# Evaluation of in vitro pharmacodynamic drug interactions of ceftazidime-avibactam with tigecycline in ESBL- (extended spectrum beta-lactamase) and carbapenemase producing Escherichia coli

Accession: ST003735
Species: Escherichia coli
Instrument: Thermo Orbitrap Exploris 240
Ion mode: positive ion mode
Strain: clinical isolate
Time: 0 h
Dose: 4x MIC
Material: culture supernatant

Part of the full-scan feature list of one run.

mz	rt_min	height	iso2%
272.1966	7.33	4.4e6	-
404.2264	7.33	2.0e6	-
613.3656	7.33	2.0e6	-
526.2866	7.33	8.4e5	-
594.3601	7.33	8.2e5	-
383.2410	7.33	7.7e5	-
763.4807	7.33	7.1e5	-
358.2080	7.33	7.0e5	-
498.1379	7.33	6.8e5	-
303.2023	7.33	6.6e5	-
338.1707	7.34	4.4e6	-
428.2135	7.34	3.3e6	-
173.0919	7.34	1.3e6	-
175.0897	7.34	1.3e6	-
385.2189	7.34	1.2e6	-
373.2078	7.34	1.1e6	-
189.1295	7.34	8.3e5	-
598.3075	7.34	6.4e5	-
384.2237	7.34	6.4e5	-
127.0864	7.34	6.1e5	-
283.1261	7.36	2.6e6	-
410.2028	7.36	1.7e6	-
106.0497	7.36	7.5e5	-
274.1758	7.36	7.0e5	-
120.0806	7.37	2.5e6	-
331.2084	7.37	8.0e5	-
197.1283	7.39	3.2e6	-
330.0595	7.39	2.4e6	-
120.0653	7.39	2.3e6	-
225.1232	7.39	1.1e6	-
410.1748	7.39	9.9e5	-
365.1816	7.39	9.4e5	-
642.3333	7.39	8.9e5	-
461.2602	7.39	8.0e5	-
90.0548	7.40	2.9e6	-
404.1788	7.40	2.4e6	-
594.3122	7.40	1.0e6	-
475.2393	7.40	7.6e5	-
401.2867	7.42	2.8e6	-
526.3228	7.42	2.1e6	-
387.1396	7.42	1.5e6	-
357.2130	7.42	1.2e6	-
74.0599	7.42	1.0e6	-
281.1128	7.42	1.0e6	-
242.1497	7.42	1.0e6	-
612.3340	7.42	8.3e5	-
500.3550	7.42	7.9e5	-
373.2805	7.42	7.2e5	-
506.3331	7.42	7.1e5	-
460.3125	7.44	5.7e6	-
420.1528	7.44	4.7e6	7
312.1527	7.44	3.6e6	-
299.1001	7.44	2.7e6	-
440.2136	7.44	1.9e6	-
371.2287	7.44	1.8e6	-
123.0439	7.44	1.4e6	-
313.1214	7.44	1.3e6	-
502.2867	7.44	1.2e6	-
454.3020	7.44	1.1e6	-
332.1813	7.44	7.8e5	-
452.2134	7.44	6.9e5	-
183.0843	7.45	7.1e6	-
190.1266	7.45	6.1e6	-
509.2113	7.45	2.4e6	-
581.3285	7.45	2.0e6	-
489.3027	7.45	1.7e6	-
143.0813	7.45	1.5e6	-
376.1266	7.45	1.4e6	-
154.0861	7.45	7.5e5	-
650.2900	7.45	7.4e5	-
438.1746	7.45	7.2e5	-
425.1792	7.45	6.2e5	-
201.1232	7.47	7.7e6	-
400.2075	7.47	4.6e6	-
452.1902	7.47	2.0e6	-
219.1393	7.47	1.5e6	-
219.1265	7.47	1.3e6	-
189.1260	7.47	1.1e6	-
241.1157	7.47	1.1e6	-
356.2176	7.47	1.0e6	-
271.1530	7.47	9.5e5	-
351.0773	7.47	8.6e5	-
396.1639	7.47	8.1e5	-
291.0740	7.47	7.2e5	-
420.2003	7.47	6.9e5	-
137.0789	7.47	6.8e5	-
513.1718	7.48	5.5e6	-
183.1126	7.48	4.6e6	-
622.1642	7.48	3.0e6	-
366.0824	7.48	2.5e6	-
74.0599	7.48	2.0e6	-
483.1612	7.48	1.6e6	-
308.1115	7.48	6.2e5	-
295.0453	7.50	7.4e6	14
345.1442	7.50	5.9e6	2
346.1969	7.50	2.4e6	-
553.1253	7.50	1.8e6	-
265.0349	7.50	1.7e6	-
433.2190	7.50	1.6e6	-
521.1171	7.50	1.5e6	-
219.1278	7.50	1.0e6	-
106.0497	7.50	6.7e5	-
514.0748	7.51	6.5e5	-
136.0755	7.53	6.7e6	-
323.0571	7.53	5.0e6	6
188.1011	7.53	3.1e6	-
333.0844	7.53	2.5e6	8
284.1004	7.53	2.0e6	-
104.0705	7.53	1.9e6	-
147.0439	7.53	1.9e6	-
123.0439	7.53	1.7e6	-
119.0490	7.53	1.0e6	-
259.0922	7.54	2.9e6	-
440.1659	7.54	2.2e6	-
555.1329	7.54	1.7e6	-
517.1770	7.54	1.1e6	-
210.0638	7.54	9.8e5	-
297.0481	7.54	8.7e5	-
371.0403	7.54	7.9e5	-
458.1085	7.54	7.8e5	17
171.0746	7.54	7.6e5	-
246.1447	7.54	7.4e5	-
593.0886	7.54	7.2e5	-
335.0039	7.56	4.6e6	14
382.1372	7.56	4.2e6	8
372.9598	7.56	1.6e6	20
420.0931	7.56	9.0e5	-
62.0599	7.56	8.9e5	-
87.0439	7.57	1.1e6	-
86.0599	7.59	1.0e6	-
277.1179	7.59	8.8e5	-
104.0705	7.60	4.1e6	-
122.9243	7.60	1.5e6	-
379.0068	7.60	6.5e5	-
247.1286	7.62	3.8e6	-
281.1007	7.62	3.4e6	7
337.0559	7.62	3.0e6	14
299.1001	7.62	2.8e6	-
570.3238	7.62	2.0e6	-
116.0692	7.62	1.8e6	-
239.1541	7.62	1.7e6	-
400.2008	7.62	1.5e6	-
445.2207	7.62	1.3e6	-
473.2268	7.62	1.2e6	-
329.0297	7.62	8.0e5	-
439.2425	7.62	6.9e5	-
375.0119	7.62	6.1e5	-
407.2650	7.64	6.5e6	4
292.1167	7.64	2.4e6	-
164.0915	7.64	1.4e6	-
146.0810	7.64	1.1e6	-
254.1610	7.64	1.0e6	-
265.0349	7.65	1.4e6	-
244.2130	7.65	7.5e5	-
242.1497	7.67	6.8e6	-
338.1707	7.67	6.4e5	-
233.1494	7.68	6.1e6	-
433.2192	7.68	9.6e5	-
313.1633	7.68	8.2e5	-
327.0174	7.68	6.1e5	-
72.0806	7.70	7.6e6	-
275.2074	7.70	6.0e6	-
509.2116	7.70	1.9e6	-
404.1692	7.70	1.6e6	-
411.2365	7.70	8.4e5	-
521.2481	7.70	7.1e5	-
289.0617	7.71	4.2e6	-
303.2024	7.71	2.1e6	-
328.1267	7.71	1.5e6	-
592.2484	7.71	1.2e6	-
273.0878	7.71	6.8e5	-
233.0954	7.71	6.4e5	-
371.2286	7.71	6.1e5	-
420.1530	7.73	2.8e6	-
454.3020	7.73	2.7e6	-
500.3551	7.73	1.4e6	-
571.2652	7.73	1.2e6	-
427.2547	7.73	1.1e6	-
434.1920	7.73	1.0e6	-
447.2446	7.73	9.6e5	-
589.3660	7.73	6.9e5	-
471.2558	7.73	6.8e5	-
382.1971	7.74	6.2e6	2
400.2076	7.74	2.3e6	18
74.0599	7.74	1.0e6	-
72.0806	7.76	7.6e6	-
225.0981	7.76	6.0e6	2
173.1283	7.76	2.8e6	-
555.3857	7.76	2.0e6	-
462.1980	7.76	1.9e6	-
554.2924	7.76	1.6e6	-
277.0850	7.76	1.3e6	-
143.0813	7.77	1.1e6	-
215.1269	7.77	1.1e6	-
199.1076	7.79	1.4e6	-
300.2027	7.79	1.0e6	-
173.0919	7.79	9.5e5	-
120.0806	7.81	2.3e6	-
272.1967	7.81	1.9e6	-
452.1902	7.81	1.5e6	-
259.1531	7.81	9.8e5	-
405.2129	7.82	3.5e6	-
246.1446	7.82	1.0e6	-
364.1977	7.84	1.7e6	-
436.2164	7.84	6.5e5	-
230.1497	7.85	4.2e6	-
570.3237	7.85	4.1e6	19
359.2650	7.85	3.1e6	-
341.1816	7.85	2.1e6	-
233.0952	7.85	1.0e6	-
227.6547	7.85	8.1e5	-
721.3867	7.85	6.0e5	-
117.0737	7.87	3.5e6	-
302.1707	7.87	2.2e6	-
222.0759	7.87	2.1e6	-
778.4081	7.87	8.5e5	-
271.1529	7.87	6.9e5	-
483.2920	7.88	6.2e6	4
409.1715	7.88	7.1e5	-
428.2136	7.90	4.0e6	-
398.1685	7.90	9.4e5	-
305.1340	7.90	6.9e5	-
384.2238	7.90	6.0e5	-
117.0739	7.91	3.5e6	-
462.1979	7.91	1.5e6	-
719.4173	7.91	1.0e6	-
260.1602	7.91	9.6e5	-
213.1596	7.91	9.0e5	-
620.3493	7.91	8.3e5	-
352.1535	7.91	7.1e5	-
546.3127	7.93	2.4e6	-
143.1177	7.93	8.5e5	-
598.3300	7.94	1.0e6	-
253.1181	7.96	2.8e6	-
879.4554	7.96	1.4e6	14
72.0806	7.97	7.0e6	-
74.0599	7.97	8.4e5	-
295.1284	7.99	6.3e6	-
129.1020	7.99	2.2e6	-
277.1179	7.99	2.1e6	-
265.1214	7.99	1.1e6	-
157.0970	7.99	8.1e5	-
434.1919	7.99	7.6e5	-
674.3495	7.99	6.8e5	-
187.1126	8.00	4.0e6	-
187.1025	8.00	3.4e6	-
189.1116	8.00	2.9e6	-
424.2075	8.00	2.1e6	-
290.1707	8.00	2.0e6	-
187.1014	8.00	1.8e6	-
336.1585	8.00	1.7e6	-
70.0637	8.00	1.4e6	-
187.1417	8.00	1.4e6	-
187.1155	8.00	1.2e6	-
187.0715	8.00	1.1e6	-
187.0973	8.00	8.9e5	-
217.0817	8.02	4.9e6	-
187.1106	8.02	4.4e6	-
187.1136	8.02	2.2e6	-
385.1238	8.02	2.1e6	-
341.1340	8.02	1.2e6	-
463.1851	8.02	9.8e5	-
187.1006	8.02	6.2e5	-
713.0657	8.05	1.0e6	-
711.0688	8.05	8.6e5	-
715.0628	8.05	8.0e5	-
74.0599	8.07	1.3e6	-
338.0499	8.07	9.5e5	-
340.0469	8.07	7.3e5	-
127.0500	8.07	6.7e5	-
201.1232	8.08	2.1e6	-
173.1283	8.08	1.5e6	-
148.0967	8.08	7.1e5	-
277.0850	8.10	5.8e6	5
182.0810	8.10	3.5e6	-
146.0810	8.10	1.3e6	-
241.1545	8.10	1.1e6	-
182.0480	8.10	7.3e5	-
305.1340	8.11	5.9e6	-
495.2115	8.11	1.1e6	-
292.1289	8.11	9.5e5	-
227.1388	8.11	9.3e5	-
291.1700	8.11	8.8e5	-
259.1650	8.11	6.0e5	-
333.2168	8.11	5.9e5	-
357.2129	8.13	3.0e6	-
258.1083	8.13	1.8e6	-
535.2504	8.13	1.8e6	7
229.1181	8.13	9.8e5	-
400.2076	8.14	1.5e6	-
185.0919	8.14	1.4e6	-
356.2177	8.14	7.0e5	-
279.1700	8.14	6.8e5	-
245.1493	8.14	6.7e5	-
257.1494	8.16	4.4e6	-
182.0810	8.16	3.6e6	-
267.1085	8.16	1.4e6	-
199.1075	8.16	1.3e6	-
225.1232	8.16	1.2e6	-
447.2446	8.16	7.7e5	-
102.0548	8.16	7.5e5	-
269.1606	8.17	7.6e6	3
122.0810	8.17	6.7e6	-
174.0871	8.17	4.5e6	10
130.0497	8.17	3.7e6	-
230.1497	8.17	3.7e6	-
245.0766	8.17	2.3e6	-
336.1585	8.17	1.8e6	-
401.2868	8.17	1.6e6	-
169.0970	8.17	1.5e6	-
462.1978	8.17	1.4e6	-
531.2766	8.17	1.3e6	-
320.1812	8.17	1.3e6	-
211.1439	8.17	1.3e6	-
207.0796	8.17	1.0e6	-
239.1388	8.17	9.4e5	-
527.2817	8.17	9.3e5	-
213.0868	8.17	8.6e5	-
197.1283	8.17	8.6e5	-
148.0603	8.17	8.2e5	-
434.1918	8.17	8.1e5	-
249.0901	8.17	8.1e5	-
247.1286	8.17	8.0e5	-
322.1392	8.17	7.2e5	-
305.1129	8.17	6.8e5	-
291.0972	8.19	1.1e6	-
291.1336	8.19	9.1e5	-
410.2029	8.19	8.4e5	-
171.0763	8.19	7.3e5	-
283.1261	8.20	1.1e6	-
299.9595	8.22	1.8e6	-
279.1312	8.22	1.3e6	-
297.1894	8.22	1.0e6	-
233.0870	8.22	9.2e5	-
265.1156	8.22	8.7e5	-
319.1713	8.22	7.4e5	-
423.2700	8.22	6.3e5	-
174.0136	8.23	7.7e6	-
82.9447	8.23	5.6e6	-
546.8303	8.23	3.0e6	60
309.9883	8.23	2.5e6	-
263.0976	8.23	2.3e6	-
162.9976	8.23	2.1e6	-
184.9796	8.23	1.4e6	-
445.9630	8.23	8.9e5	-
377.9758	8.23	7.8e5	-
188.0293	8.23	6.7e5	-
352.8972	8.25	6.9e6	33
556.8591	8.25	6.6e6	31
692.8335	8.25	3.8e6	35
760.8206	8.25	2.8e6	29
614.8175	8.25	2.6e6	63
682.8047	8.25	1.8e6	-
750.7920	8.25	1.5e6	-
684.8015	8.25	1.2e6	-
284.9098	8.25	1.1e6	-
752.7887	8.25	9.4e5	-
331.0850	8.25	9.4e5	-
818.7793	8.25	9.2e5	-
820.7763	8.25	6.3e5	-
634.8751	8.27	6.8e6	5
624.8463	8.27	5.4e6	34
702.8623	8.27	4.8e6	5
422.8816	8.27	3.5e6	-
294.9386	8.27	3.5e6	-
770.8495	8.27	2.9e6	5
490.8687	8.27	2.6e6	-
828.8080	8.27	2.0e6	27
838.8366	8.27	1.6e6	-
296.0090	8.27	1.6e6	-
210.0500	8.27	7.2e5	-
298.0246	8.27	6.2e5	-
160.0343	8.28	3.5e6	-
176.0656	8.28	1.9e6	-
64.0156	8.28	1.3e6	-
312.0403	8.28	6.5e5	-
896.7954	8.28	6.2e5	-
162.0500	8.30	1.1e6	-
134.0187	8.30	7.4e5	-
421.8881	8.30	6.6e5	-
489.8753	8.30	5.9e5	-
478.8432	8.33	2.9e6	-
480.8401	8.33	2.0e6	14
327.0900	8.33	1.8e6	-
395.0774	8.33	1.2e6	-
463.0647	8.33	8.9e5	-
740.7632	8.33	7.3e5	-
742.7600	8.33	6.1e5	-
410.8559	8.34	4.6e6	-
305.1081	8.34	2.4e6	-
342.8685	8.34	2.3e6	-
344.8655	8.34	1.5e6	-
536.8015	8.34	1.4e6	-
538.7985	8.34	1.4e6	-
604.7887	8.34	1.1e6	-
606.7858	8.34	1.0e6	-
664.7444	8.34	7.8e5	-
82.9447	8.36	7.2e6	-
261.1442	8.36	2.9e6	-
402.8241	8.36	2.7e6	-
